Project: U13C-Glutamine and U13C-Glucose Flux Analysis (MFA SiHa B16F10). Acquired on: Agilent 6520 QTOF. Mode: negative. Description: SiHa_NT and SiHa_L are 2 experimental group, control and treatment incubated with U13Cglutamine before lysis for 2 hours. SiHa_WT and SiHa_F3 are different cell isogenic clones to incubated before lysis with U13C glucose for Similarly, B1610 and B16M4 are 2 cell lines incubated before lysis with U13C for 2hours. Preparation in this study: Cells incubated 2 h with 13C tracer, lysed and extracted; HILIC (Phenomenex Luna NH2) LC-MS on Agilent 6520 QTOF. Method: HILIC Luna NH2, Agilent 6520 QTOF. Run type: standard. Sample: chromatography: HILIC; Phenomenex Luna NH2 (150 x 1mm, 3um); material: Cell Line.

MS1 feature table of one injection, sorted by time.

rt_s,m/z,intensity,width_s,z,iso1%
1784,120.037,1.1e3,11,-,-
1784,199.170,1.0e3,6,-,-
1784,461.280,9.6e2,17,-,-
1785,395.392,1.2e3,20,-,-
1785,214.917,9.7e2,10,-,-
1786,448.989,2.0e3,275,-,-
1786,276.102,1.3e3,32,-,-
1786,430.835,1.0e3,50,-,-
1786,310.988,1.0e3,11,-,-
1787,380.976,1.2e3,22,-,-
1787,407.264,1.1e3,14,-,-
1788,501.839,1.0e3,40,-,-
1788,430.972,9.7e2,41,-,-
1789,406.161,2.1e3,306,-,-
1789,234.925,1.8e3,11,-,-
1789,380.973,1.2e3,40,-,-
1789,297.153,1.0e3,23,-,-
1789,212.080,9.7e2,14,-,-
1790,409.243,2.2e3,23,-,-
1791,209.068,1.8e3,33,-,-
1791,345.017,1.8e3,10,-,-
1791,405.282,9.5e2,13,-,-
1792,265.007,1.7e3,14,-,-
1792,249.036,1.5e3,12,-,-
1792,192.913,1.4e3,18,-,-
1793,295.159,1.5e3,49,-,-
1793,120.038,1.3e3,21,-,-
1793,514.952,9.6e2,17,-,-
1794,265.005,1.7e3,54,-,-
1795,257.928,1.9e3,9,-,-
1795,277.123,1.7e3,34,-,-
1795,286.105,1.1e3,4,-,-
1795,310.993,1.0e3,18,-,-
1796,357.997,1.9e3,109,-,-
1796,435.975,1.2e3,63,-,-
1796,261.131,1.2e3,11,-,-
1796,448.261,1.0e3,24,-,-
1797,259.922,1.3e3,76,-,-
1798,234.923,1.7e3,31,-,-
1798,353.139,1.3e3,13,-,-
